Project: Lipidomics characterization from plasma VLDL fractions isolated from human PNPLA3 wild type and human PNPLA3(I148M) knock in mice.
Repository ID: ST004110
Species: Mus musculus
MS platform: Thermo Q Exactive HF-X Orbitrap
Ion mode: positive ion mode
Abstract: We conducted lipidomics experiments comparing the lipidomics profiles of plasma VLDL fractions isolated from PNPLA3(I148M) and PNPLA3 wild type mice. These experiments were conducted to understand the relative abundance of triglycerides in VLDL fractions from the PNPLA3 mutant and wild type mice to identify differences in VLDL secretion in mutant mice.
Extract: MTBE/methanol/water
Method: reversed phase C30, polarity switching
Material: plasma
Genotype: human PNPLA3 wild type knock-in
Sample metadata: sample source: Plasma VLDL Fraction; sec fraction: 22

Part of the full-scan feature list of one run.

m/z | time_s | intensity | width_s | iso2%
224.9345 | 1041 | 1.2e5 | 9 | -
784.6668 | 1042 | 2.6e5 | 6 | -
231.1201 | 1042 | 1.8e5 | 234 | -
297.2034 | 1042 | 1.4e5 | 36 | -
408.3323 | 1044 | 1.6e5 | 148 | -
323.1826 | 1044 | 1.5e5 | 223 | -
261.1961 | 1044 | 1.2e5 | 16 | -
456.4199 | 1045 | 1.7e5 | 9 | -
231.1350 | 1045 | 1.6e5 | 206 | -
421.3520 | 1045 | 1.5e5 | 128 | -
295.2243 | 1045 | 1.4e5 | 10 | -
211.1441 | 1045 | 1.2e5 | 20 | -
228.1169 | 1045 | 1.2e5 | 20 | -
212.1758 | 1045 | 1.1e5 | 9 | -
577.5684 | 1045 | 4.0e5 | 186 | -
378.3213 | 1045 | 1.3e5 | 11 | -
409.1982 | 1045 | 1.3e5 | 25 | -
620.5993 | 1045 | 1.3e5 | 14 | -
562.5758 | 1045 | 1.2e5 | 15 | -
759.6734 | 1046 | 1.3e5 | 19 | -
815.6965 | 1048 | 1.6e5 | 5 | -
593.5983 | 1049 | 2.9e5 | 7 | -
229.1047 | 1049 | 1.3e5 | 59 | -
732.5475 | 1049 | 1.3e5 | 39 | -
261.2424 | 1049 | 1.2e5 | 26 | -
311.1446 | 1049 | 1.2e5 | 44 | -
277.2020 | 1049 | 1.2e5 | 6 | -
615.5807 | 1050 | 2.8e5 | 8 | -
343.1538 | 1050 | 1.5e5 | 24 | -
578.5709 | 1053 | 2.0e5 | 184 | -
251.1254 | 1053 | 1.3e5 | 23 | -
216.1595 | 1053 | 1.2e5 | 7 | -
766.6564 | 1053 | 3.9e5 | 8 | -
240.1899 | 1053 | 1.6e5 | 68 | -
751.6329 | 1053 | 1.2e5 | 10 | -
213.1096 | 1054 | 4.0e5 | 283 | -
771.6119 | 1054 | 3.8e5 | 9 | -
637.6250 | 1054 | 1.5e5 | 25 | -
215.1755 | 1054 | 1.5e5 | 102 | -
429.3189 | 1054 | 1.4e5 | 13 | -
263.1493 | 1054 | 1.4e5 | 24 | -
222.1713 | 1054 | 1.3e5 | 5 | -
792.6718 | 1054 | 1.3e5 | 8 | -
343.2457 | 1054 | 1.3e5 | 38 | -
274.2014 | 1054 | 1.2e5 | 21 | -
333.2397 | 1055 | 1.5e5 | 51 | -
679.6354 | 1055 | 1.4e5 | 8 | -
240.1531 | 1055 | 1.4e5 | 25 | -
797.6275 | 1055 | 1.3e5 | 7 | -
476.3069 | 1055 | 1.2e5 | 26 | -
1051.3161 | 1056 | 2.2e5 | 5 | -
228.1457 | 1056 | 1.4e5 | 33 | -
366.1394 | 1056 | 1.3e5 | 12 | -
1033.3041 | 1057 | 2.4e5 | 4 | 95
1008.2905 | 1057 | 2.3e5 | 4 | -
1007.2900 | 1057 | 2.1e5 | 6 | -
661.6611 | 1058 | 1.3e5 | 20 | -
216.1456 | 1059 | 1.2e5 | 18 | -
541.4509 | 1059 | 1.2e5 | 11 | -
919.8808 | 1060 | 2.3e5 | 4 | -
503.4938 | 1060 | 2.2e5 | 190 | -
956.8766 | 1060 | 1.7e5 | 6 | -
414.2698 | 1060 | 1.6e5 | 85 | -
409.3720 | 1060 | 1.2e5 | 5 | -
453.3981 | 1061 | 1.5e5 | 107 | -
315.1224 | 1061 | 1.3e5 | 25 | -
725.6881 | 1061 | 1.3e5 | 5 | -
542.4267 | 1062 | 1.7e5 | 38 | -
212.1758 | 1062 | 1.2e5 | 5 | -
407.3350 | 1062 | 1.2e5 | 13 | -
209.1648 | 1064 | 1.3e5 | 41 | -
283.1874 | 1065 | 1.6e5 | 82 | -
965.8643 | 1065 | 1.4e5 | 5 | -
320.2558 | 1065 | 1.4e5 | 11 | -
757.6939 | 1065 | 1.4e5 | 9 | -
392.2878 | 1065 | 1.4e5 | 37 | -
676.6029 | 1066 | 2.8e5 | 8 | -
306.0312 | 1066 | 1.5e5 | 23 | -
987.8461 | 1066 | 1.5e5 | 5 | -
203.1503 | 1066 | 1.4e5 | 26 | -
265.1774 | 1066 | 1.3e5 | 11 | -
759.6732 | 1066 | 1.3e5 | 11 | -
761.6715 | 1066 | 1.3e5 | 10 | -
341.1569 | 1066 | 1.2e5 | 11 | -
211.0926 | 1067 | 1.3e5 | 10 | -
207.1492 | 1067 | 1.2e5 | 21 | -
705.5912 | 1068 | 2.4e5 | 288 | -
266.1475 | 1068 | 1.3e5 | 56 | -
365.1923 | 1068 | 1.2e5 | 12 | -
618.5615 | 1068 | 1.2e5 | 4 | -
732.5473 | 1069 | 1.3e5 | 4 | -
513.4197 | 1069 | 1.3e5 | 31 | -
413.3236 | 1069 | 1.1e5 | 11 | -
420.3319 | 1070 | 1.8e5 | 375 | -
1000.9026 | 1070 | 1.5e5 | 7 | -
339.2139 | 1070 | 1.4e5 | 15 | -
295.2241 | 1072 | 1.5e5 | 52 | -
227.2117 | 1072 | 1.4e5 | 24 | -
564.5346 | 1073 | 2.5e5 | 110 | -
409.1984 | 1073 | 1.9e5 | 51 | -
372.2802 | 1073 | 1.7e5 | 81 | -
409.2548 | 1073 | 1.6e5 | 35 | -
726.6116 | 1073 | 1.4e5 | 26 | -
277.0692 | 1073 | 1.3e5 | 18 | -
267.1437 | 1073 | 1.2e5 | 5 | -
341.2298 | 1073 | 1.2e5 | 22 | -
277.2019 | 1073 | 1.1e5 | 16 | -
689.6429 | 1074 | 1.6e5 | 47 | -
295.2128 | 1074 | 1.5e5 | 58 | -
202.1438 | 1074 | 1.4e5 | 47 | -
228.1456 | 1074 | 1.4e5 | 6 | -
265.1324 | 1074 | 1.2e5 | 21 | -
496.3848 | 1074 | 1.8e5 | 62 | -
649.6607 | 1074 | 1.4e5 | 17 | -
217.1197 | 1074 | 1.3e5 | 34 | -
271.1764 | 1074 | 1.2e5 | 6 | -
378.3210 | 1074 | 1.2e5 | 8 | -
266.1383 | 1074 | 1.2e5 | 5 | -
703.5403 | 1075 | 1.2e5 | 10 | -
744.5931 | 1076 | 2.2e5 | 5 | -
1026.9320 | 1076 | 1.9e5 | 5 | -
1052.9486 | 1076 | 1.7e5 | 4 | -
279.1575 | 1076 | 1.3e5 | 20 | -
1055.9446 | 1077 | 4.2e5 | 7 | -
1011.9163 | 1077 | 1.6e5 | 5 | -
305.0291 | 1077 | 1.3e5 | 9 | -
749.5487 | 1078 | 1.5e5 | 3 | -
291.2537 | 1078 | 1.5e5 | 137 | -
432.2382 | 1079 | 1.4e5 | 27 | -
648.6290 | 1080 | 4.6e5 | 7 | -
327.1776 | 1080 | 2.1e5 | 342 | -
341.1569 | 1080 | 1.7e5 | 32 | -
790.5887 | 1080 | 1.2e5 | 10 | -
740.5781 | 1082 | 1.4e5 | 17 | -
667.6623 | 1082 | 1.2e5 | 24 | -
1071.9387 | 1083 | 1.2e5 | 12 | -
295.2491 | 1084 | 1.7e5 | 130 | -
263.1493 | 1084 | 1.4e5 | 11 | -
364.3053 | 1084 | 1.4e5 | 5 | -
270.1559 | 1084 | 1.3e5 | 12 | -
211.0925 | 1084 | 1.3e5 | 14 | -
766.7166 | 1084 | 1.2e5 | 11 | -
261.1960 | 1084 | 1.2e5 | 12 | -
381.1495 | 1084 | 1.2e5 | 7 | -
230.1238 | 1085 | 4.3e5 | 451 | -
366.1394 | 1085 | 1.2e5 | 6 | -
264.1811 | 1085 | 1.2e5 | 8 | -
536.5232 | 1086 | 3.0e5 | 81 | -
244.1405 | 1086 | 1.5e5 | 211 | -
576.5153 | 1086 | 1.4e5 | 23 | -
224.9339 | 1086 | 1.4e5 | 39 | -
265.0035 | 1087 | 1.8e5 | 324 | -
293.1722 | 1087 | 1.3e5 | 23 | -
1126.3362 | 1088 | 2.5e5 | 4 | -
1125.3362 | 1088 | 2.0e5 | 4 | -
1109.3245 | 1088 | 1.8e5 | 4 | -
338.1079 | 1088 | 1.7e5 | 259 | -
770.6900 | 1088 | 1.5e5 | 66 | -
723.5141 | 1088 | 1.4e5 | 13 | -
240.1899 | 1088 | 1.4e5 | 25 | -
746.6615 | 1088 | 1.4e5 | 14 | -
323.2190 | 1088 | 1.4e5 | 97 | -
939.8492 | 1088 | 1.4e5 | 8 | -
373.1831 | 1088 | 1.3e5 | 17 | -
719.6457 | 1089 | 4.3e5 | 9 | -
714.6883 | 1089 | 3.0e5 | 6 | -
1082.3098 | 1089 | 2.3e5 | 4 | -
697.6603 | 1089 | 1.9e5 | 4 | -
1107.3235 | 1089 | 1.7e5 | 3 | -
321.2642 | 1089 | 1.4e5 | 46 | -
337.1606 | 1089 | 1.4e5 | 18 | -
263.1865 | 1089 | 1.3e5 | 18 | -
222.1714 | 1089 | 1.3e5 | 6 | -
235.1915 | 1089 | 1.2e5 | 32 | -
432.2805 | 1090 | 1.9e5 | 81 | -
241.0695 | 1090 | 1.5e5 | 19 | -
577.5142 | 1090 | 1.4e5 | 13 | -
305.0291 | 1090 | 1.2e5 | 11 | -
533.5409 | 1091 | 5.7e5 | 154 | -
622.6142 | 1091 | 4.5e5 | 6 | -
644.5955 | 1091 | 2.0e5 | 4 | -
281.1597 | 1091 | 1.3e5 | 14 | -
311.1445 | 1091 | 1.3e5 | 12 | -
333.2396 | 1091 | 1.3e5 | 16 | -
228.1456 | 1091 | 1.2e5 | 32 | -
265.2386 | 1091 | 2.0e5 | 306 | -
679.6351 | 1091 | 1.6e5 | 42 | -
381.3403 | 1091 | 1.2e5 | 18 | -
210.0985 | 1091 | 1.2e5 | 28 | -
550.5390 | 1092 | 1.5e5 | 66 | -
255.1449 | 1092 | 1.4e5 | 102 | -
365.1922 | 1092 | 1.2e5 | 23 | -
258.1561 | 1093 | 1.4e5 | 94 | -
494.4764 | 1094 | 1.2e5 | 13 | -
384.3472 | 1095 | 1.8e5 | 108 | -
343.2455 | 1095 | 1.4e5 | 16 | -
349.2345 | 1095 | 1.3e5 | 7 | -
271.1765 | 1095 | 1.2e5 | 9 | -
282.1174 | 1096 | 1.8e5 | 31 | -
675.6589 | 1096 | 1.3e5 | 6 | -
452.3581 | 1097 | 1.7e5 | 41 | -
343.1537 | 1097 | 1.2e5 | 4 | -
274.2014 | 1097 | 1.2e5 | 17 | -
278.1601 | 1097 | 1.2e5 | 15 | -
601.4722 | 1097 | 1.2e5 | 8 | -
211.1441 | 1098 | 1.2e5 | 7 | -
311.1445 | 1098 | 1.1e5 | 8 | -
261.2423 | 1098 | 1.2e5 | 7 | -
293.2087 | 1099 | 1.4e5 | 47 | -
506.5130 | 1099 | 1.1e5 | 8 | -
407.3352 | 1100 | 1.3e5 | 5 | -
283.0699 | 1100 | 1.2e5 | 5 | -
266.1474 | 1101 | 1.4e5 | 13 | -
429.3188 | 1101 | 1.3e5 | 31 | -
211.1693 | 1101 | 1.3e5 | 7 | -
207.1492 | 1101 | 1.3e5 | 12 | -
381.1495 | 1101 | 1.3e5 | 22 | -
261.1961 | 1101 | 1.2e5 | 12 | -
329.1569 | 1101 | 1.1e5 | 7 | -
399.3082 | 1102 | 5.1e5 | 228 | -
297.2034 | 1102 | 1.6e5 | 31 | -
335.2189 | 1102 | 1.2e5 | 9 | -
203.1503 | 1102 | 1.2e5 | 8 | -
341.1116 | 1102 | 1.1e5 | 5 | -
751.6326 | 1103 | 1.7e5 | 17 | -
281.1722 | 1104 | 1.6e5 | 64 | -
364.3055 | 1104 | 1.4e5 | 35 | -
233.1536 | 1104 | 1.2e5 | 16 | -
315.1224 | 1105 | 1.5e5 | 13 | -
541.4513 | 1105 | 1.4e5 | 7 | -
281.2337 | 1105 | 1.2e5 | 4 | -
513.4198 | 1105 | 1.5e5 | 16 | -
814.7151 | 1105 | 1.5e5 | 12 | -
243.0193 | 1105 | 1.3e5 | 17 | -
209.1648 | 1106 | 1.1e5 | 6 | -
1052.9476 | 1107 | 2.7e5 | 6 | -
392.2878 | 1107 | 1.4e5 | 51 | -
265.1323 | 1107 | 1.4e5 | 9 | -
577.5145 | 1107 | 1.2e5 | 4 | -
1025.9335 | 1108 | 1.7e5 | 5 | -
732.5475 | 1108 | 1.2e5 | 7 | -
1011.9169 | 1109 | 2.5e5 | 8 | -
517.5096 | 1109 | 1.9e5 | 93 | -
550.5388 | 1109 | 1.6e5 | 38 | -
343.1537 | 1109 | 1.4e5 | 7 | -
725.6883 | 1109 | 1.3e5 | 7 | -
1026.9312 | 1110 | 3.6e5 | 7 | -
217.1197 | 1110 | 1.2e5 | 27 | -
510.4030 | 1111 | 1.2e5 | 3 | -
522.5081 | 1113 | 1.6e5 | 13 | -
257.1723 | 1113 | 1.3e5 | 30 | -
328.2846 | 1113 | 1.3e5 | 13 | -
665.5992 | 1113 | 1.8e5 | 95 | -
212.1758 | 1113 | 1.4e5 | 19 | -
218.1080 | 1113 | 1.4e5 | 8 | -
321.2642 | 1113 | 1.3e5 | 12 | -
263.1866 | 1113 | 1.3e5 | 13 | -
466.3757 | 1113 | 1.2e5 | 7 | -
496.3850 | 1114 | 1.6e5 | 33 | -
211.0967 | 1114 | 1.2e5 | 8 | -
261.1961 | 1115 | 1.6e5 | 30 | -
365.1922 | 1115 | 1.3e5 | 11 | -
337.1604 | 1115 | 1.3e5 | 18 | -
283.0701 | 1115 | 1.3e5 | 6 | -
293.1723 | 1115 | 1.2e5 | 15 | -
203.1504 | 1116 | 1.5e5 | 22 | -
766.7173 | 1116 | 1.3e5 | 39 | -
229.1912 | 1116 | 1.3e5 | 17 | -
559.5566 | 1116 | 1.2e5 | 25 | -
406.2930 | 1117 | 1.4e5 | 6 | -
341.2661 | 1118 | 3.7e5 | 361 | -
378.3210 | 1118 | 1.5e5 | 6 | -
311.1445 | 1118 | 1.3e5 | 8 | -
576.5156 | 1118 | 1.3e5 | 18 | -
636.6296 | 1119 | 2.6e5 | 5 | -
717.6142 | 1119 | 2.3e5 | 151 | -
340.3323 | 1119 | 1.5e5 | 25 | -
320.2559 | 1119 | 1.4e5 | 23 | -
207.1492 | 1119 | 1.3e5 | 23 | -
557.4461 | 1119 | 1.1e5 | 9 | -
333.2398 | 1119 | 1.1e5 | 4 | -
637.6250 | 1120 | 2.0e5 | 113 | -
578.5705 | 1120 | 1.5e5 | 10 | -
692.6148 | 1120 | 1.5e5 | 13 | -
1017.8940 | 1120 | 1.7e5 | 5 | -
272.9697 | 1120 | 1.6e5 | 116 | -
659.5139 | 1121 | 1.4e5 | 27 | -
274.2014 | 1121 | 1.2e5 | 14 | -
315.1223 | 1122 | 1.5e5 | 5 | -
233.1535 | 1122 | 1.2e5 | 10 | -
679.6348 | 1123 | 1.5e5 | 19 | -
281.2335 | 1123 | 1.3e5 | 8 | -
278.1601 | 1124 | 1.3e5 | 34 | -
407.3351 | 1125 | 1.3e5 | 3 | -
221.1012 | 1126 | 1.7e5 | 159 | -
327.0081 | 1126 | 1.2e5 | 5 | -
224.1501 | 1127 | 1.6e5 | 49 | -
638.6285 | 1127 | 1.3e5 | 7 | -
329.1569 | 1127 | 1.3e5 | 20 | -
240.1899 | 1127 | 1.3e5 | 9 | -
240.1080 | 1127 | 1.3e5 | 18 | -
277.2020 | 1127 | 1.4e5 | 34 | -
263.1866 | 1127 | 1.4e5 | 8 | -
366.1393 | 1127 | 1.2e5 | 6 | -
226.9514 | 1128 | 3.1e5 | 217 | -
232.1545 | 1128 | 2.2e5 | 315 | -
229.1047 | 1128 | 1.5e5 | 33 | -
430.3643 | 1128 | 1.2e5 | 21 | -
266.2226 | 1128 | 1.2e5 | 8 | -
646.5923 | 1129 | 1.7e5 | 4 | -
647.5592 | 1129 | 1.4e5 | 5 | -
281.1600 | 1130 | 1.5e5 | 21 | -
321.2037 | 1130 | 1.1e5 | 6 | -
309.2034 | 1131 | 1.8e5 | 278 | -
432.2805 | 1131 | 1.7e5 | 62 | -
381.3403 | 1131 | 1.4e5 | 21 | -
746.6613 | 1131 | 1.4e5 | 9 | -
215.1390 | 1131 | 1.3e5 | 13 | -
305.0291 | 1131 | 1.3e5 | 11 | -
241.0696 | 1131 | 1.2e5 | 19 | -
204.1238 | 1131 | 1.2e5 | 24 | -
341.2299 | 1131 | 1.1e5 | 8 | -
409.1983 | 1132 | 1.8e5 | 91 | -
306.0312 | 1132 | 1.5e5 | 50 | -
328.2539 | 1133 | 4.6e5 | 292 | -
395.3550 | 1133 | 3.2e5 | 292 | -
224.9352 | 1133 | 1.3e5 | 23 | -
338.2174 | 1134 | 1.9e5 | 160 | -
281.2335 | 1134 | 1.4e5 | 34 | -
785.6885 | 1134 | 1.4e5 | 19 | -
339.2139 | 1134 | 1.4e5 | 37 | -
313.1983 | 1135 | 1.7e5 | 50 | -
311.1447 | 1135 | 1.4e5 | 5 | -
667.6628 | 1135 | 1.3e5 | 22 | -
365.1922 | 1135 | 1.4e5 | 11 | -
201.1235 | 1135 | 1.2e5 | 7 | -
343.2457 | 1136 | 1.5e5 | 40 | -
338.1079 | 1136 | 1.4e5 | 10 | -
222.1713 | 1136 | 1.3e5 | 19 | -
214.1801 | 1137 | 1.4e5 | 46 | -
329.2446 | 1137 | 1.2e5 | 8 | -
986.8895 | 1138 | 3.0e5 | 136 | -
329.1933 | 1138 | 2.7e5 | 259 | -
277.2021 | 1138 | 1.6e5 | 42 | -
321.2643 | 1138 | 1.4e5 | 13 | -
760.8636 | 1138 | 1.4e5 | 4 | -
578.5706 | 1138 | 1.4e5 | 18 | -
373.1833 | 1138 | 1.3e5 | 12 | -
605.6002 | 1139 | 3.7e5 | 150 | -
443.3343 | 1139 | 3.1e5 | 146 | -
469.3932 | 1139 | 1.9e5 | 401 | -
669.6295 | 1139 | 1.7e5 | 5 | -
801.4949 | 1139 | 1.7e5 | 21 | -
408.3323 | 1139 | 1.5e5 | 101 | -
325.2596 | 1139 | 1.5e5 | 8 | -
814.7154 | 1139 | 1.5e5 | 20 | -
279.1577 | 1139 | 1.4e5 | 10 | -
668.6180 | 1139 | 1.3e5 | 11 | -
309.1671 | 1139 | 1.2e5 | 23 | -
293.1968 | 1139 | 1.2e5 | 11 | -
513.4198 | 1139 | 1.2e5 | 14 | -
432.2382 | 1140 | 1.5e5 | 11 | -
692.6152 | 1140 | 1.3e5 | 12 | -
265.1324 | 1141 | 1.5e5 | 32 | -
207.1493 | 1141 | 1.3e5 | 14 | -
437.1933 | 1142 | 2.1e5 | 145 | -
231.1350 | 1142 | 1.9e5 | 122 | -
305.0290 | 1142 | 1.5e5 | 6 | -
229.1047 | 1142 | 1.4e5 | 38 | -
274.2014 | 1142 | 1.3e5 | 12 | -
210.0986 | 1142 | 1.3e5 | 35 | -
231.1200 | 1143 | 1.8e5 | 56 | -
306.0312 | 1143 | 1.6e5 | 19 | -
335.2189 | 1143 | 1.2e5 | 8 | -
327.0081 | 1143 | 1.1e5 | 16 | -
262.1132 | 1144 | 1.4e5 | 26 | -
203.1503 | 1144 | 1.2e5 | 12 | -
454.2934 | 1144 | 1.2e5 | 9 | -
211.1441 | 1144 | 1.1e5 | 10 | -
740.5785 | 1144 | 1.6e5 | 44 | -
429.3187 | 1144 | 1.5e5 | 37 | -
672.6266 | 1145 | 3.1e5 | 5 | -
632.6350 | 1145 | 2.1e5 | 4 | -
280.1760 | 1145 | 2.0e5 | 280 | -
453.3980 | 1145 | 1.7e5 | 75 | -
281.1722 | 1145 | 1.7e5 | 28 | -
311.1446 | 1145 | 1.5e5 | 35 | -
257.1723 | 1145 | 1.4e5 | 6 | -
230.2478 | 1145 | 1.4e5 | 15 | -
241.0695 | 1145 | 1.4e5 | 17 | -
204.1239 | 1145 | 1.3e5 | 12 | -
295.2242 | 1145 | 1.2e5 | 11 | -
360.3236 | 1145 | 1.2e5 | 36 | -
443.1830 | 1146 | 3.4e5 | 114 | -
213.1710 | 1146 | 1.7e5 | 221 | -
365.1922 | 1146 | 1.3e5 | 17 | -
740.7026 | 1146 | 1.3e5 | 12 | -
510.4029 | 1146 | 1.2e5 | 12 | -
269.1971 | 1147 | 2.4e5 | 168 | -
735.6377 | 1147 | 1.7e5 | 92 | -
